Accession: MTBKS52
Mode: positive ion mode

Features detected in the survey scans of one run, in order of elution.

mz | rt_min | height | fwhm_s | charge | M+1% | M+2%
699.623 | 16.69 | 4.7e1 | 4 | - | - | -
610.631 | 16.70 | 1.2e2 | 6 | - | - | -
518.465 | 16.70 | 4.0e1 | 4 | - | - | -
538.532 | 16.71 | 1.1e2 | 4 | - | - | -
589.551 | 16.71 | 7.6e1 | 5 | - | - | -
265.969 | 16.71 | 6.5e1 | 4 | - | - | -
704.691 | 16.72 | 6.5e1 | 3 | - | - | -
338.345 | 16.72 | 3.7e1 | 6 | - | - | -
630.598 | 16.73 | 1.1e2 | 11 | - | - | -
644.614 | 16.73 | 9.9e1 | 10 | - | - | -
579.566 | 16.73 | 9.8e1 | 9 | - | - | -
690.691 | 16.73 | 9.3e1 | 5 | - | - | -
523.495 | 16.73 | 5.4e1 | 4 | - | - | -
611.510 | 16.73 | 3.3e1 | 5 | - | - | -
147.934 | 16.73 | 2.4e1 | 7 | - | - | -
581.585 | 16.73 | 9.6e1 | 7 | - | - | -
678.684 | 16.73 | 9.1e1 | 7 | - | - | -
659.632 | 16.73 | 6.9e1 | 8 | - | - | -
685.447 | 16.73 | 3.2e1 | 5 | - | - | -
749.674 | 16.73 | 1.8e1 | 6 | - | - | -
540.549 | 16.74 | 8.5e1 | 6 | - | - | -
680.685 | 16.74 | 6.9e1 | 4 | - | - | -
601.534 | 16.74 | 5.7e1 | 5 | - | - | -
725.699 | 16.74 | 3.1e1 | 4 | - | - | -
450.408 | 16.74 | 2.4e1 | 5 | - | - | -
692.703 | 16.75 | 8.9e1 | 14 | - | - | -
708.727 | 16.75 | 4.3e1 | 3 | - | - | -
494.474 | 16.76 | 5.8e1 | 8 | - | - | -
744.730 | 16.76 | 5.7e1 | 6 | - | - | -
559.489 | 16.76 | 4.4e1 | 5 | - | - | -
129.993 | 16.76 | 4.1e1 | 19 | - | - | -
742.713 | 16.76 | 3.3e1 | 4 | - | - | -
588.551 | 16.77 | 8.8e1 | 5 | - | - | -
563.537 | 16.77 | 6.9e1 | 5 | - | - | -
714.686 | 16.77 | 6.1e1 | 5 | - | - | -
613.556 | 16.77 | 6.1e1 | 4 | - | - | -
547.495 | 16.77 | 6.0e1 | 5 | - | - | -
699.653 | 16.77 | 5.6e1 | 3 | - | - | -
520.492 | 16.77 | 5.6e1 | 5 | - | - | -
612.570 | 16.77 | 5.1e1 | 3 | - | - | -
469.935 | 16.77 | 3.7e1 | 5 | - | - | -
548.528 | 16.78 | 9.8e1 | 8 | - | - | -
675.648 | 16.78 | 8.5e1 | 5 | - | - | -
265.973 | 16.78 | 7.4e1 | 4 | - | - | -
589.548 | 16.78 | 6.8e1 | 5 | - | - | -
525.524 | 16.78 | 6.1e1 | 4 | - | - | -
492.460 | 16.78 | 4.6e1 | 4 | - | - | -
536.527 | 16.79 | 1.1e2 | 21 | - | - | -
658.628 | 16.79 | 9.7e1 | 5 | - | - | -
586.552 | 16.79 | 6.2e1 | 5 | - | - | -
486.511 | 16.79 | 2.5e1 | 3 | - | - | -
616.584 | 16.79 | 1.1e2 | 6 | - | - | -
658.639 | 16.79 | 1.0e2 | 5 | - | - | -
512.524 | 16.79 | 6.9e1 | 3 | - | - | -
551.539 | 16.79 | 6.8e1 | 7 | - | - | -
527.537 | 16.79 | 3.9e1 | 3 | - | - | -
538.547 | 16.80 | 1.2e2 | 3 | - | - | -
158.971 | 16.80 | 8.5e1 | 6 | - | - | -
628.591 | 16.80 | 8.4e1 | 4 | - | - | -
623.636 | 16.80 | 8.2e1 | 8 | - | - | -
313.241 | 16.80 | 2.1e1 | 5 | - | - | -
638.657 | 16.81 | 1.1e2 | 13 | - | - | -
688.681 | 16.81 | 1.0e2 | 4 | - | - | -
524.521 | 16.81 | 9.5e1 | 4 | - | - | -
706.723 | 16.81 | 6.2e1 | 7 | - | - | -
570.587 | 16.81 | 6.2e1 | 4 | - | - | -
496.499 | 16.81 | 6.1e1 | 4 | - | - | -
540.560 | 16.82 | 9.5e1 | 4 | - | - | -
510.502 | 16.82 | 7.7e1 | 11 | - | - | -
569.587 | 16.82 | 5.7e1 | 4 | - | - | -
644.626 | 16.83 | 1.1e2 | 6 | - | - | -
554.566 | 16.83 | 1.1e2 | 7 | - | - | -
662.666 | 16.83 | 1.1e2 | 3 | - | - | -
619.593 | 16.83 | 9.8e1 | 9 | - | - | -
536.174 | 16.83 | 9.2e1 | 4 | - | - | -
704.699 | 16.83 | 8.4e1 | 5 | - | - | -
526.542 | 16.83 | 8.4e1 | 6 | - | - | -
706.704 | 16.83 | 6.2e1 | 5 | - | - | -
491.428 | 16.83 | 2.8e1 | 4 | - | - | -
813.699 | 16.83 | 1.7e1 | 5 | - | - | -
536.180 | 16.84 | 8.3e1 | 4 | - | - | -
659.632 | 16.84 | 8.1e1 | 4 | - | - | -
551.531 | 16.84 | 7.4e1 | 5 | - | - | -
538.167 | 16.84 | 3.9e1 | 5 | - | - | -
702.699 | 16.84 | 7.3e1 | 4 | - | - | -
684.650 | 16.84 | 6.8e1 | 6 | - | - | -
583.592 | 16.84 | 6.4e1 | 9 | - | - | -
709.679 | 16.84 | 4.7e1 | 5 | - | - | -
548.520 | 16.85 | 9.6e1 | 4 | - | - | -
591.565 | 16.85 | 9.2e1 | 10 | - | - | -
697.647 | 16.85 | 4.8e1 | 5 | - | - | -
838.842 | 16.85 | 3.3e1 | 7 | - | - | -
540.544 | 16.86 | 1.0e2 | 5 | - | - | -
504.471 | 16.86 | 3.5e1 | 4 | - | - | -
528.579 | 16.86 | 2.9e1 | 5 | - | - | -
149.938 | 16.86 | 2.0e1 | 10 | - | - | -
595.599 | 16.87 | 1.1e2 | 16 | - | - | -
630.598 | 16.87 | 1.1e2 | 14 | - | - | -
567.570 | 16.87 | 9.0e1 | 5 | - | - | -
565.553 | 16.87 | 8.6e1 | 13 | - | - | -
